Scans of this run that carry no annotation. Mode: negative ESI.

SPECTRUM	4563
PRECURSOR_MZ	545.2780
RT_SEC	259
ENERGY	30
Peak m/z, rel_int
96.9598, 2
545.2769, 100

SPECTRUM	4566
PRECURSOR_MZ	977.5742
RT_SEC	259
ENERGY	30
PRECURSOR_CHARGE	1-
Peak m/z, rel_int
513.2620, 1
514.2817, 100
515.2849, 5

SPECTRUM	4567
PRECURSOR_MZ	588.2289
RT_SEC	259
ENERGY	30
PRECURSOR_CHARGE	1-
Peak m/z, rel_int
80.9650, 2
112.9371, 4
180.8896, 1
430.2953, 7
462.2672, 14
506.2556, 1
508.1889, 1
508.2734, 14
510.2486, 1
524.2643, 3
551.1669, 2
552.1802, 4
553.1701, 2
588.2277, 100

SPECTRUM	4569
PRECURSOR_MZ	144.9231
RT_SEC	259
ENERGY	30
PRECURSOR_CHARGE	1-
Peak m/z, rel_int
100.9333, 100
101.0604, 2
101.9336, 3
115.9205, 1
144.9232, 1

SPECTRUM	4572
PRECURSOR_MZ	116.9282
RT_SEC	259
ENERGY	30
Peak m/z, rel_int
73.0294, 4
99.9256, 2
116.9283, 100

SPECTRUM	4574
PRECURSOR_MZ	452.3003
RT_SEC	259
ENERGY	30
Peak m/z, rel_int
221.0853, 2
405.2637, 15
406.2668, 100
407.2788, 88
425.2880, 1

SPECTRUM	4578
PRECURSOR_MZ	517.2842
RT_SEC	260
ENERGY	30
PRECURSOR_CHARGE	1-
Peak m/z, rel_int
57.4772, 3
517.2848, 100

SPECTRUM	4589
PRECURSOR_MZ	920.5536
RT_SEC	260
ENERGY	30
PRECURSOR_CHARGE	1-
Peak m/z, rel_int
423.2733, 1
496.1786, 1
496.2727, 36
497.2734, 11
498.2862, 21
499.2847, 2
512.2686, 2
513.2639, 2
514.2831, 100
515.2851, 7

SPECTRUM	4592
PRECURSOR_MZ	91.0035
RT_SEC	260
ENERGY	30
Peak m/z, rel_int
44.9981, 100

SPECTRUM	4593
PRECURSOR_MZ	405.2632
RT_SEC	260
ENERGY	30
Peak m/z, rel_int
59.0137, 1
405.2626, 100

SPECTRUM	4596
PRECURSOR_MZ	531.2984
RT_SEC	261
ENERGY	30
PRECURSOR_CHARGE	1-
Peak m/z, rel_int
59.0301, 1
59.0342, 4
531.2972, 100

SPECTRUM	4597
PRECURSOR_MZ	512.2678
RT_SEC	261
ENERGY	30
Peak m/z, rel_int
56.9159, 1
56.9197, 4
466.3248, 1
512.2672, 100

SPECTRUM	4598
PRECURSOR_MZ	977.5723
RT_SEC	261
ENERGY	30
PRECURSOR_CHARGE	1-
Peak m/z, rel_int
513.2609, 1
514.2827, 100
515.2856, 5
554.3160, 1
570.3422, 12
571.3489, 6

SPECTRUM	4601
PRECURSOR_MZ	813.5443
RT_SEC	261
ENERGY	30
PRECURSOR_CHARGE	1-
Peak m/z, rel_int
405.2632, 61
406.2665, 61
407.2764, 100
408.2812, 5

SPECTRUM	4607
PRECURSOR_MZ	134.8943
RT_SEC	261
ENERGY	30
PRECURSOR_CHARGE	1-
Peak m/z, rel_int
134.8669, 5
134.8943, 100
134.9155, 1
134.9207, 1
135.0308, 1

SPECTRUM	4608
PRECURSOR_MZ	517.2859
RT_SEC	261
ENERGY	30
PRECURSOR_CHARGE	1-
Peak m/z, rel_int
455.3072, 1
473.2865, 1
481.3142, 1
517.2845, 100

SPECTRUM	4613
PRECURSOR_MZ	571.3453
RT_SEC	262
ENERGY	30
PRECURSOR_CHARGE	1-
Peak m/z, rel_int
80.9651, 2
180.0662, 13
181.0695, 4
464.3015, 1
465.3024, 1
479.1937, 1
481.2063, 1
514.2817, 1
525.1957, 1
526.3510, 1
527.3562, 3
535.1403, 1
535.3369, 3
571.3512, 100

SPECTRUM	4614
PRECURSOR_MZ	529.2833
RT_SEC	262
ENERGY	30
Peak m/z, rel_int
80.9651, 1
96.9598, 4
98.9557, 1
297.1197, 1
483.3379, 1
529.2821, 100

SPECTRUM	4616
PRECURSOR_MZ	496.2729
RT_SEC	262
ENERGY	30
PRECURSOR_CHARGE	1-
Peak m/z, rel_int
495.3344, 1
496.0803, 1
496.1191, 1
496.2714, 100
496.4642, 1

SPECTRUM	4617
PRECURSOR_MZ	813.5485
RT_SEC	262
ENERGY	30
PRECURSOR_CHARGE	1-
Peak m/z, rel_int
405.2633, 59
406.2667, 12
407.2785, 100
408.2822, 7
425.2902, 3

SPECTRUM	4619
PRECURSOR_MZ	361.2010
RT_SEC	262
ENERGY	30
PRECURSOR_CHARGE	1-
Peak m/z, rel_int
315.1951, 1
361.2003, 100

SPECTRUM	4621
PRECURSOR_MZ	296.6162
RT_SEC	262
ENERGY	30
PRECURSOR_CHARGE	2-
Peak m/z, rel_int
96.9600, 3
296.6160, 100
496.2719, 3
497.2777, 1

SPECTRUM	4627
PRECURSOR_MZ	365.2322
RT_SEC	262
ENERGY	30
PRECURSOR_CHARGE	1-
Peak m/z, rel_int
319.2263, 1
365.2318, 100

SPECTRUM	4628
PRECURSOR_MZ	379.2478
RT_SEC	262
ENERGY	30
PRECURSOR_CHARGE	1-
Peak m/z, rel_int
253.1328, 1
379.2479, 100

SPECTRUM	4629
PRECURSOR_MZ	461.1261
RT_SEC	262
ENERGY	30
Peak m/z, rel_int
100.9334, 100
101.9336, 1
115.9202, 1
399.1255, 15
423.2736, 11
424.2778, 5
425.2801, 2
443.2805, 2
461.1251, 1

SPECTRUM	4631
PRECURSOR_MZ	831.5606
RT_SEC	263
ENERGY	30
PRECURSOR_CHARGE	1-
Peak m/z, rel_int
407.2790, 22
408.2822, 1
421.2585, 1
422.2626, 2
423.2732, 100
424.2772, 7
425.2829, 1
441.2844, 1

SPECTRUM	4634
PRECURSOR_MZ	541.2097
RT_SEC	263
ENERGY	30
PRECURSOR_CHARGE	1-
Peak m/z, rel_int
61.9882, 6
78.9860, 2
80.9651, 2
96.9599, 11
116.9283, 100
117.0188, 1
117.9287, 2
404.2762, 2
406.2914, 1
408.2788, 2
423.2729, 4
478.3108, 2
523.1931, 1

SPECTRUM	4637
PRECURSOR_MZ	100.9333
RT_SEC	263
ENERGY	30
Peak m/z, rel_int
59.0136, 1
73.0293, 3
100.9333, 100

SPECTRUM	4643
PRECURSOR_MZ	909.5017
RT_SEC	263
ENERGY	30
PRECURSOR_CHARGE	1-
Peak m/z, rel_int
485.2197, 100
486.2233, 7
487.2326, 6
501.2830, 4

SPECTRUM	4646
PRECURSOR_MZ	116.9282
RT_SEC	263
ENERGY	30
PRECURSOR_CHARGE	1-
Peak m/z, rel_int
73.0294, 2
99.9257, 1
116.9282, 100

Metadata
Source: Mus musculus
Instrument: Thermo Orbitrap Exploris 120
Run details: material: ileal contents; extract: 80% methanol-water; time: 8 weeks; strain: C57BL/6J; dose: 12 mg/kg; treatment: sodium fluoride (gavage)
Data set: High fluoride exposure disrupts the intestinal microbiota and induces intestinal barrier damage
